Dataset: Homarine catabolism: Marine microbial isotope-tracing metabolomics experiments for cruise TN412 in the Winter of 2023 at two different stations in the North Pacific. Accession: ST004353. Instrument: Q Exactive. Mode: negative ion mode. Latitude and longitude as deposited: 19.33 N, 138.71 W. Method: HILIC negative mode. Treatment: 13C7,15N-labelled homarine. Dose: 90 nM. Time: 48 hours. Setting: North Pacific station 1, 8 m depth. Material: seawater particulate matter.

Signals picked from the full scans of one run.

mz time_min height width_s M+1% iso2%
118.951 11.48 1.4e5 4 - -
96.987 11.48 9.4e4 4 - -
394.851 11.48 7.3e4 12 - -
115.039 11.50 1.2e5 27 - -
222.915 11.50 1.1e5 22 - -
61.027 11.50 7.7e4 15 - -
138.019 11.50 6.8e4 13 - -
148.025 11.50 3.3e4 19 - -
91.021 11.51 1.9e5 177 - -
214.080 11.51 1.9e5 31 - -
91.029 11.51 1.5e5 5 - -
132.056 11.51 1.4e5 14 - -
92.024 11.51 1.2e5 8 - -
68.013 11.51 8.3e4 7 - -
180.958 11.51 7.7e4 20 - -
243.099 11.51 6.9e4 11 - -
95.024 11.51 6.0e4 10 - -
150.066 11.51 4.9e4 10 - -
157.086 11.51 3.9e4 18 - -
195.051 11.53 5.1e4 12 - -
328.880 11.54 8.7e4 22 - -
312.012 11.54 6.4e4 26 - -
312.902 11.54 3.6e4 10 - -
168.050 11.54 3.3e4 19 - -
246.930 11.56 5.8e4 14 - -
86.024 11.56 3.9e4 20 - -
199.170 11.56 3.6e4 24 - -
146.965 11.57 6.7e4 35 - -
212.018 11.59 5.5e4 8 - -
118.040 11.60 5.5e4 10 - -
262.908 11.62 7.1e4 26 - -
88.039 11.62 6.0e4 7 - -
226.921 11.62 3.8e4 20 - -
95.975 11.64 2.0e5 22 - -
147.029 11.64 3.6e4 7 - -
96.008 11.64 3.4e4 8 - -
109.040 11.65 1.9e5 4 - -
214.081 11.65 1.8e5 11 - -
107.035 11.65 1.8e5 8 - -
65.013 11.65 1.4e5 10 - -
249.970 11.65 9.5e4 115 - -
154.061 11.65 7.0e4 11 - -
134.035 11.65 5.9e4 10 - -
133.051 11.65 5.4e4 9 - -
82.040 11.65 5.4e4 6 - -
178.036 11.65 5.1e4 12 - -
235.121 11.65 4.3e4 18 - -
113.023 11.65 3.9e4 24 - -
159.066 11.65 3.7e4 10 - -
157.051 11.65 3.6e4 8 - -
227.057 11.65 2.9e4 12 - -
115.075 11.67 2.0e5 89 - -
171.006 11.67 8.7e4 10 - -
318.096 11.67 6.9e4 9 - -
61.004 11.67 6.7e4 21 - -
212.132 11.67 5.4e4 40 - -
171.138 11.67 5.3e4 52 - -
176.929 11.67 4.9e4 15 - -
256.914 11.68 6.6e4 17 - -
272.019 11.68 4.4e4 29 - -
135.029 11.68 3.0e4 10 - -
77.968 11.70 9.7e4 11 - -
322.886 11.70 8.8e4 19 - -
216.921 11.70 8.0e4 11 - -
135.970 11.70 4.5e4 25 - -
143.070 11.70 3.5e4 26 - -
210.931 11.71 2.1e5 11 - -
134.972 11.71 1.7e5 12 - -
233.924 11.71 1.3e5 10 - -
288.909 11.71 1.1e5 8 - -
78.966 11.71 8.9e4 16 - -
165.040 11.71 8.4e4 14 - -
313.931 11.71 6.2e4 10 - -
136.936 11.71 5.1e4 9 - -
143.034 11.71 4.2e4 22 - -
310.902 11.73 2.1e5 8 - -
156.943 11.73 1.4e5 34 - -
300.904 11.73 1.2e5 11 - -
406.903 11.73 1.1e5 19 - -
235.953 11.73 8.8e4 14 - -
234.921 11.73 7.8e4 8 - -
222.926 11.73 5.3e4 8 - -
195.939 11.73 4.6e4 12 - -
392.864 11.73 3.6e4 11 - -
286.912 11.74 2.0e5 11 - -
155.946 11.74 1.7e5 12 - -
156.954 11.74 1.6e5 15 - -
292.892 11.74 1.4e5 8 - -
96.984 11.74 8.7e4 15 - -
126.002 11.74 8.2e4 9 - -
209.934 11.74 5.8e4 9 - -
146.024 11.74 5.1e4 30 - -
193.014 11.74 2.9e4 8 - -
124.042 11.74 2.9e4 8 - -
230.916 11.74 2.5e4 8 - -
234.932 11.76 1.4e5 15 - -
212.018 11.76 4.8e4 12 - -
364.889 11.78 5.5e4 11 - -
163.999 11.78 3.1e4 8 - -
196.936 11.78 3.0e4 6 - -
132.056 11.79 6.7e4 5 - -
163.061 11.79 4.8e4 10 - -
116.961 11.79 3.5e4 12 - -
79.956 11.81 8.5e4 14 - -
130.027 11.81 6.0e4 10 - -
168.024 11.81 5.3e4 8 - -
157.050 11.81 3.4e4 6 - -
61.017 11.82 1.5e5 9 - -
170.996 11.82 7.4e4 36 - -
61.027 11.82 5.9e4 14 - -
127.025 11.82 5.3e4 10 - -
379.954 11.82 3.5e4 6 - -
273.990 11.84 5.5e4 7 - -
244.906 11.86 3.4e4 10 - -
211.037 11.87 5.0e4 11 - -
187.061 11.87 3.7e4 8 - -
246.930 11.87 3.6e4 7 - -
235.121 11.89 5.5e4 32 - -
348.870 11.89 4.1e4 8 - -
129.018 11.89 2.6e4 6 - -
93.033 11.90 1.7e5 135 - -
180.926 11.90 4.7e4 10 - -
211.277 11.90 4.3e4 41 - -
400.868 11.90 4.0e4 8 - -
61.115 11.92 1.9e5 15 - -
61.027 11.92 8.0e4 31 - -
138.032 11.92 5.5e4 9 - -
212.877 11.92 4.5e4 29 - -
86.024 11.92 4.1e4 16 - -
346.872 11.92 4.0e4 33 - -
161.045 11.96 9.7e4 6 - -
123.901 11.96 5.4e4 8 - -
135.970 11.96 5.3e4 42 - -
214.080 11.98 1.7e5 34 - -
395.019 11.98 1.2e5 16 - -
195.051 11.98 7.2e4 15 - -
329.035 11.98 4.2e4 8 - -
280.104 11.99 6.1e4 8 - -
61.004 11.99 5.8e4 11 - -
283.630 11.99 4.4e4 13 - -
417.001 12.01 1.2e5 17 - -
325.031 12.01 4.3e4 4 - -
373.037 12.01 3.8e4 10 - -
311.036 12.02 2.1e5 13 - -
101.060 12.02 1.5e5 95 - -
351.029 12.02 9.7e4 16 - -
61.036 12.02 8.2e4 46 - -
146.058 12.02 6.7e4 11 - -
273.008 12.02 3.3e4 14 - -
191.056 12.04 5.6e4 10 - -
345.012 12.04 4.8e4 10 - -
601.098 12.04 4.6e4 8 - -
226.920 12.04 3.3e4 15 - -
123.998 12.04 3.1e4 7 - -
215.074 12.06 2.1e5 220 - -
557.134 12.06 1.8e5 9 25 -
579.116 12.06 1.0e5 9 - -
352.050 12.06 4.4e4 10 - -
435.123 12.06 3.7e4 7 - -
124.045 12.06 2.4e4 7 - -
535.152 12.07 1.5e5 8 - -
329.047 12.07 1.2e5 14 - -
275.099 12.07 7.7e4 12 - -
212.016 12.07 4.8e4 34 - -
148.025 12.07 4.0e4 59 - -
331.115 12.07 3.6e4 6 - -
270.082 12.09 8.0e4 11 - -
207.036 12.09 5.4e4 15 - -
500.983 12.10 4.2e4 10 - -
167.043 12.12 1.2e5 14 - -
206.046 12.13 3.3e4 6 - -
173.045 12.15 7.7e4 22 - -
82.960 12.16 3.2e4 8 - -
149.067 12.18 4.7e4 13 - -
86.024 12.18 4.5e4 8 - -
132.056 12.18 4.0e4 11 - -
235.953 12.20 3.4e4 14 - -
131.045 12.21 5.6e4 11 - -
377.086 12.21 4.7e4 10 - -
93.017 12.21 2.7e4 8 - -
404.105 12.23 4.8e4 14 - -
491.037 12.23 3.9e4 8 - -
88.003 12.23 3.2e4 16 - -
157.086 12.23 3.0e4 10 - -
363.091 12.24 1.3e5 11 - -
219.051 12.24 8.7e4 9 - -
385.073 12.24 6.0e4 13 - -
272.019 12.24 3.9e4 9 - -
256.915 12.24 3.9e4 15 - -
175.061 12.24 3.2e4 16 - -
99.044 12.24 2.8e4 6 - -
216.921 12.29 2.3e4 9 - -
346.056 12.31 7.4e4 13 - -
148.112 12.31 4.7e4 83 - -
377.983 12.31 4.5e4 20 - -
157.050 12.31 3.1e4 8 - -
334.897 12.32 1.6e5 29 - -
262.908 12.32 8.7e4 29 - -
61.027 12.32 7.6e4 18 - -
268.925 12.32 7.2e4 28 - -
140.965 12.32 5.7e4 21 - -
206.046 12.32 5.3e4 16 - -
322.887 12.32 5.3e4 22 - -
283.629 12.32 3.9e4 22 - -
300.904 12.32 2.8e4 5 - -
151.039 12.34 3.5e4 16 - -
166.028 12.34 2.8e4 7 - -
212.132 12.35 5.3e4 170 - -
157.011 12.35 3.8e4 8 - -
61.017 12.37 6.9e4 16 - -
180.926 12.37 4.0e4 22 - -
168.027 12.37 3.9e4 7 - -
77.968 12.39 3.3e4 19 - -
109.040 12.40 1.3e5 7 - -
91.029 12.40 9.1e4 9 - -
350.870 12.40 3.6e4 16 - -
312.902 12.42 3.8e4 25 - -
195.051 12.43 6.2e4 14 - -
156.954 12.45 5.2e4 32 - -
314.886 12.45 3.4e4 10 - -
61.027 12.47 8.0e4 22 - -
246.930 12.47 6.5e4 29 - -
115.003 12.47 4.3e4 24 - -
96.984 12.47 3.2e4 14 - -
180.958 12.48 9.5e4 27 - -
328.880 12.48 8.3e4 23 - -
300.980 12.48 6.4e4 61 - -
71.013 12.48 3.4e4 5 - -
244.906 12.50 5.7e4 23 - -
394.851 12.50 4.9e4 24 - -
96.987 12.50 3.7e4 9 - -
188.056 12.51 5.2e4 11 - -
61.004 12.53 7.5e4 24 - -
145.050 12.53 7.3e4 10 - -
310.878 12.53 5.7e4 15 - -
312.012 12.53 5.2e4 25 - -
400.868 12.54 1.3e5 9 - -
74.024 12.56 8.2e4 18 - -
86.024 12.56 4.7e4 19 - -
272.019 12.59 5.0e4 11 - -
93.008 12.59 4.0e4 9 - -
328.925 12.61 5.9e4 54 - -
199.170 12.61 3.4e4 23 - -
214.048 12.62 1.1e5 10 - -
174.889 12.62 6.7e4 8 - -
419.949 12.64 4.6e4 5 - -
283.629 12.64 4.0e4 5 - -
129.055 12.65 4.6e4 17 - -
313.985 12.67 1.0e5 16 - -
149.048 12.67 5.7e4 6 - -
307.968 12.67 5.3e4 8 - -
61.115 12.68 2.1e5 44 - -
214.081 12.68 1.7e5 13 - -
107.035 12.70 1.9e5 12 - -
61.036 12.70 9.0e4 43 - -
231.023 12.70 6.1e4 7 - -
105.065 12.70 3.9e4 6 - -
149.055 12.72 1.8e5 6 - -
150.052 12.72 1.3e5 8 - -
133.051 12.72 7.2e4 16 - -
107.065 12.72 5.6e4 10 - -
209.017 12.72 5.4e4 8 - -
226.919 12.72 3.8e4 13 - -
171.037 12.72 2.5e4 9 - -
315.081 12.73 1.4e5 7 - -
337.063 12.73 1.3e5 8 - -
169.024 12.73 1.1e5 9 - -
359.045 12.73 1.1e5 10 - -
149.049 12.73 9.2e4 6 - -
150.058 12.73 8.7e4 7 - -
151.056 12.73 8.7e4 7 - -
103.052 12.73 7.8e4 10 - -
137.024 12.73 3.7e4 8 - -
129.018 12.73 3.6e4 7 - -
339.904 12.73 3.6e4 9 - -
273.992 12.75 1.8e5 15 - -
129.031 12.75 9.9e4 8 - -
181.014 12.75 9.1e4 11 - -
174.041 12.75 6.2e4 10 - -
321.095 12.75 4.4e4 6 - -
106.068 12.75 4.0e4 10 - -
202.003 12.75 3.9e4 9 - -
131.082 12.75 3.1e4 6 - -
93.017 12.75 2.8e4 7 - -
141.001 12.76 1.1e5 88 - -
61.004 12.76 6.7e4 26 - -
174.088 12.78 3.5e4 8 - -
194.996 12.79 1.2e5 10 - -
379.957 12.79 6.5e4 15 - -
141.000 12.82 1.1e5 19 - -
193.071 12.82 7.6e4 12 - -
131.034 12.84 1.8e5 12 - -
151.039 12.84 2.4e4 10 - -
87.044 12.87 2.1e5 137 - -
91.029 12.87 1.7e5 10 - -
132.056 12.87 1.4e5 9 - -
68.013 12.87 1.3e5 7 - -
65.013 12.87 1.3e5 9 - -
120.056 12.87 1.2e5 7 - -
145.051 12.87 1.1e5 7 - -
117.091 12.87 1.1e5 74 - -
136.051 12.87 1.0e5 8 - -
130.040 12.87 7.6e4 8 - -
163.062 12.87 7.3e4 7 - -
105.045 12.87 6.6e4 9 - -
122.035 12.87 6.6e4 7 - -
118.040 12.87 6.4e4 7 - -
82.040 12.87 6.0e4 9 - -
95.024 12.87 5.5e4 8 - -
96.008 12.87 2.4e4 6 - -
177.040 12.89 3.2e4 8 - -
173.957 12.89 3.1e4 7 - -
61.017 12.90 8.4e4 7 - -
157.011 12.90 4.2e4 6 - -
71.013 12.90 4.0e4 17 - -
165.040 12.90 3.4e4 8 - -
121.051 12.92 6.3e4 7 - -
339.037 12.92 6.1e4 10 - -
86.024 12.92 4.4e4 22 - -
205.159 12.93 1.2e5 218 - -
112.998 12.93 5.8e4 10 - -
194.004 12.96 1.3e5 8 - -
259.977 12.96 1.0e5 8 - -
133.026 12.96 6.1e4 10 - -
88.039 12.96 5.4e4 11 - -
167.057 12.96 3.6e4 14 - -
154.011 12.98 1.4e5 10 - -
299.969 12.98 5.3e4 7 - -
215.083 13.03 2.3e4 4 - -
341.109 13.04 1.0e5 14 - -
113.023 13.04 3.9e4 6 - -
159.029 13.06 6.7e4 19 - -
135.970 13.06 3.5e4 8 - -
151.039 13.06 2.9e4 7 - -
61.027 13.07 6.6e4 14 - -
78.958 13.07 3.1e4 11 - -
337.906 13.09 9.1e4 89 - -
314.886 13.09 4.0e4 14 - -
93.017 13.09 3.1e4 16 - -
194.939 13.11 5.5e4 10 - -
191.056 13.11 4.7e4 8 - -
181.014 13.11 4.1e4 18 - -
312.902 13.11 3.8e4 11 - -
206.046 13.14 4.6e4 26 - -
244.906 13.15 6.3e4 25 - -
212.018 13.15 6.1e4 86 - -
312.012 13.15 5.5e4 19 - -
339.904 13.15 5.0e4 11 - -
171.006 13.17 6.7e4 10 - -
440.861 13.17 4.6e4 35 - -
132.056 13.19 1.8e5 8 - -
107.035 13.19 1.6e5 6 - -
91.029 13.19 1.1e5 23 - -
109.040 13.19 1.0e5 8 - -
61.036 13.19 8.3e4 40 - -
283.629 13.19 4.2e4 28 - -
354.879 13.20 4.3e4 12 - -
134.972 13.20 2.5e4 15 - -
74.993 13.22 8.3e4 79 - -
212.877 13.22 4.9e4 77 - -
199.170 13.22 3.4e4 10 - -
143.070 13.23 3.7e4 13 - -
96.987 13.23 2.7e4 10 - -
214.080 13.25 1.8e5 85 - -
85.028 13.25 8.6e4 37 - -
157.011 13.27 3.8e4 16 - -
314.886 13.27 3.7e4 5 - -
272.019 13.28 4.7e4 68 - -
120.971 13.28 3.5e4 41 - -
101.980 13.30 3.5e4 28 - -
102.055 13.33 4.2e4 45 - -
61.017 13.34 7.5e4 21 - -
129.018 13.34 6.5e4 16 - -
133.032 13.34 2.6e4 7 - -
165.019 13.36 1.5e5 12 - -
61.027 13.36 7.7e4 9 - -
323.029 13.36 5.2e4 11 - -
96.959 13.36 3.5e4 14 - -
65.013 13.38 1.2e5 11 - -
109.040 13.38 1.1e5 7 - -
172.970 13.38 3.8e4 24 - -
154.959 13.38 3.4e4 26 - -
354.879 13.38 3.1e4 8 - -
184.967 13.38 3.0e4 11 - -
83.024 13.39 1.9e5 5 - -
132.056 13.39 6.9e4 6 - -
154.995 13.41 9.0e4 9 - -
288.887 13.41 4.3e4 20 - -
226.917 13.41 3.5e4 19 - -
291.896 13.41 3.5e4 10 - -
82.960 13.42 3.1e4 8 - -
89.023 13.44 1.1e5 11 - -
61.027 13.44 6.8e4 18 - -
146.024 13.44 5.1e4 156 - -
103.998 13.47 1.8e5 29 - -
134.972 13.50 3.1e4 9 - -
141.001 13.52 1.1e5 42 - -
118.008 13.52 2.9e4 10 - -
184.967 13.53 3.7e4 9 - -
214.081 13.55 2.0e5 6 - -
